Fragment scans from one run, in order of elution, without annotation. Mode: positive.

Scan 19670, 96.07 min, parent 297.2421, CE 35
'279.2071','999';'239.1241','110';'197.0270','64';'138.9699','48'

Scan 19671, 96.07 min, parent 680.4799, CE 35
'608.4243','999';'662.1229','842';'310.1964','426';'618.5311','305';'663.2509','274';'315.3805','251';'467.5072','225';'489.8229','176';'243.8855','140';'606.1454','105';'605.2542','90';'561.8924','81';'593.1894','77';'497.0263','67';'619.3891','65';'301.1826','43';'581.6269','37'

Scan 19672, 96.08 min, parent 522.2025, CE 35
'487.1133','999';'504.8001','777';'493.1704','488';'433.3875','234';'343.1008','233';'432.3480','219';'219.1707','200';'503.3628','175';'293.2598','162';'421.1053','97';'271.0928','93';'289.0303','86';'458.2747','72'

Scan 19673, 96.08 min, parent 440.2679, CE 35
'422.2526','999';'386.7678','256';'394.0854','242';'381.2169','196';'346.2216','188';'231.0496','179';'383.6790','142';'221.0125','117';'438.3114','108';'163.0455','96';'179.1736','89';'327.1096','89';'365.8862','86';'423.5086','72';'357.3463','70';'395.8910','53';'155.0419','51';'259.1934','42';'329.7456','42';'295.3006','42'

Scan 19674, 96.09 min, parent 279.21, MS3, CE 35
'221.2494','999';'237.1630','679';'261.2422','638';'203.2227','532';'97.0061','311';'182.5489','307';'243.1499','253';'137.0814','139';'90.8334','108';'183.2248','101';'108.9237','89';'173.1555','73';'177.3174','71';'118.9136','66';'168.9201','63';'139.0136','57';'94.8239','54';'133.0349','38'

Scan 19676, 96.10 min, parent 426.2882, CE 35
'407.6944','999';'356.9607','581';'391.6728','287';'389.8880','264';'285.3218','229';'390.8896','227';'368.2305','227';'379.4179','215';'172.9584','214';'377.0633','209';'396.2165','203';'385.0246','170';'265.1822','160';'332.3276','144';'177.1584','134';'398.8348','121';'339.3867','121';'395.1133','116';'306.3157','108';'195.0567','101';'168.8833','98';'382.1647','97'

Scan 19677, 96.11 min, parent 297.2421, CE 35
'279.2328','999';'239.1646','131';'197.0587','77';'237.1895','46';'221.0709','32';'139.0380','30';'261.1347','30'

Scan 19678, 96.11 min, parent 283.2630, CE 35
'265.2603','999';'247.2804','981';'225.2419','155';'134.9973','139';'121.0292','105';'165.0412','100';'163.1494','91';'106.9799','70';'114.9522','69';'92.9788','49';'173.1107','48';'223.1332','41';'170.8939','38';'137.1059','33';'205.1701','33'

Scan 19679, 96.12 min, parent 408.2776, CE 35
'390.2947','999';'391.1482','616';'262.9978','396';'265.2580','360';'359.0273','272';'367.0367','262';'222.9008','235';'325.9110','235';'236.2581','183';'331.2426','155';'136.8574','149';'257.2735','149';'287.1051','140';'308.1386','139';'171.2113','121';'273.2596','100';'321.6651','89';'362.3036','77'

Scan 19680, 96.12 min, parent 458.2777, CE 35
'441.1626','999';'440.1174','473';'397.9923','200';'385.0463','170';'426.1004','156';'149.0466','152';'349.3130','138';'429.6586','137';'438.7274','132';'381.9580','124';'333.2886','80';'361.3815','80';'416.4324','71';'315.1949','65';'441.9766','56';'381.2156','54';'354.0660','51';'422.7077','49';'332.2619','48';'396.9826','43';'390.3526','42';'409.1484','35'

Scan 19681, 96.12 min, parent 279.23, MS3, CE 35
'221.1209','999';'237.2689','240';'182.9583','201';'261.1867','194';'203.2996','148';'137.1109','87';'119.0120','60';'243.0485','47';'133.1381','38';'251.1003','36'

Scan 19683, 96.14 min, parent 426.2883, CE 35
'408.3826','999';'407.7580','383';'281.2321','260';'409.4091','203';'395.3149','137';'369.8359','126';'383.7244','91';'166.9973','84';'124.8737','79';'379.6925','76';'359.3066','67';'380.3466','53';'402.9406','53';'373.2931','50';'288.2534','46';'330.2683','42';'316.2142','42';'237.2446','41';'140.8944','40';'367.2628','39';'377.2976','38';'224.8601','35'

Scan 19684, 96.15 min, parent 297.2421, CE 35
'279.2648','999';'197.0998','90';'239.1231','83';'237.2721','46';'139.0353','37'

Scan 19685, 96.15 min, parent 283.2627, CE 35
'265.1413','999';'247.2402','673';'224.9873','208';'148.9774','150';'163.1394','149';'134.9767','125';'121.1026','101';'94.9609','78';'165.0823','68';'177.1087','66';'97.0135','65';'239.1942','51';'213.0806','47';'123.0166','45';'211.1663','45';'80.9367','43';'168.9540','43';'115.0601','40';'107.0421','40';'195.1333','38';'191.2398','37';'207.1193','34'

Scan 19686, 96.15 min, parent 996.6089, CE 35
'979.4695','999';'329.2467','336';'652.9762','208';'875.5487','206';'874.7659','81';'696.4331','79';'326.9001','69';'697.2636','60';'890.8494','58';'942.3232','57';'681.4269','55';'521.0503','45';'373.2007','45';'357.1968','42';'611.1672','42';'484.9146','41';'961.8658','36'

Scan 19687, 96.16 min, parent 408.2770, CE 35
'390.2209','999';'358.9127','435';'391.1616','335';'372.9486','276';'341.2989','226';'168.9688','179';'311.2441','155';'145.0177','150';'158.9994','123';'337.2483','101';'399.0432','97';'177.0067','86';'376.9836','86';'279.0419','84';'160.1382','80';'270.9934','68';'167.0998','67';'355.2379','67';'198.9666','66';'170.8607','65';'287.2320','55';'316.8810','48'

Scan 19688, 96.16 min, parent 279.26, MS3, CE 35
'221.1675','999';'237.1811','343';'261.2947','330';'203.1399','283';'182.8191','183';'96.9869','118';'219.1876','112';'243.1991','98';'133.0207','84';'175.0530','74';'109.0223','70';'169.1213','69';'251.2934','65';'122.9152','52';'136.9308','49';'205.2194','47';'235.2182','44';'173.1812','43';'94.8781','42';'131.0202','41';'187.4147','41';'162.9766','34'

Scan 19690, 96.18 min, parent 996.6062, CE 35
'979.4148','999';'875.1949','291';'477.1436','105';'373.0314','102';'329.2708','86';'759.4323','73';'508.2513','58';'699.5330','53';'611.4395','47';'803.1519','42';'891.3021','40';'397.2891','34';'507.1530','34';'771.1017','31'

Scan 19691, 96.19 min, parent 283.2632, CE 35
'265.2546','999';'247.1827','651';'135.1096','212';'94.8900','121';'224.9273','95';'163.0694','89';'207.0804','75';'165.1270','70';'149.0809','69';'151.0198','69';'137.0009','60';'108.9103','59';'122.9507','51';'177.1708','47';'92.9861','43';'227.1669','41';'237.2378','41';'96.9635','38';'239.2440','34'

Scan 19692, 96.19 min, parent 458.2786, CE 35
'441.2062','999';'439.9232','298';'427.0731','96';'295.2837','66';'270.2675','44';'423.2757','44';'309.3647','37';'421.4861','35';'221.1960','34';'169.1272','32';'400.2303','31'

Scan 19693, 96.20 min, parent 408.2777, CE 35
'249.0184','999';'245.3071','794';'290.1449','751';'373.1482','558';'341.4176','500';'331.1515','486';'390.2442','478';'221.1179','437';'343.1816','368';'339.2774','322';'286.8110','305';'278.2990','255';'391.3560','245';'313.2604','141';'166.9423','91';'377.2579','81'

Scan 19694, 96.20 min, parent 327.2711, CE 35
'310.2386','999';'297.2189','70';'279.2168','38';'197.9682','38'

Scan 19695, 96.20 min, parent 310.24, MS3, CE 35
'282.2431','999';'292.3290','335';'155.0319','278';'101.0642','271';'250.3645','223';'201.2155','123';'132.0572','97';'228.1800','89';'241.4807','85';'183.0455','77';'200.3004','76';'169.0773','74';'155.9154','70';'169.8757','66';'172.9687','57';'185.8790','49';'170.9023','45';'144.2134','43';'129.0885','36';'268.2662','33';'142.9598','30'

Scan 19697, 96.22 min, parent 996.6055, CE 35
'979.3510','999';'978.6212','277';'875.2098','241';'696.9694','106';'477.2739','93';'329.3829','81';'655.4642','63';'485.0687','51';'885.6129','44';'371.3200','41';'373.1799','40'

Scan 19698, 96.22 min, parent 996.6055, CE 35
'980.3567','999';'936.7797','970';'979.5684','792';'446.2015','789';'875.9976','756';'716.0691','616';'478.3861','519';'653.3849','342';'765.9647','298';'696.7739','290';'550.1475','243';'477.4332','211';'574.4784','156';'531.1418','100'

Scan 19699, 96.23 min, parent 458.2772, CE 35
'440.0819','999';'441.4631','767';'404.8952','395';'175.0726','351';'399.0965','231';'402.3026','216';'381.3667','214';'422.1368','190';'384.2307','169';'203.2283','140';'439.1331','140';'192.8019','134';'161.0161','100';'348.2416','80'

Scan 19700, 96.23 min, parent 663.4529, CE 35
'608.4236','999';'552.3917','539';'607.3034','272';'551.3911','212';'496.4321','40';'495.3563','32'

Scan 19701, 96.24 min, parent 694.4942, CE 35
'664.2780','999';'608.2202','77';'677.5305','39'

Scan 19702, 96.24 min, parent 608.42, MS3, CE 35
'552.4028','999';'496.3500','246';'551.2758','141'

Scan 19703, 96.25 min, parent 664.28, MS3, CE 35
'608.3095','999';'552.4197','582';'607.4677','188';'551.1208','85';'496.3842','40'

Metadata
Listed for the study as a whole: food metagenome, blank sample
Acquired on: LTQ-FT (Thermo Fisher Scientific)
Sample: food: Honey; organism: food metagenome
Title: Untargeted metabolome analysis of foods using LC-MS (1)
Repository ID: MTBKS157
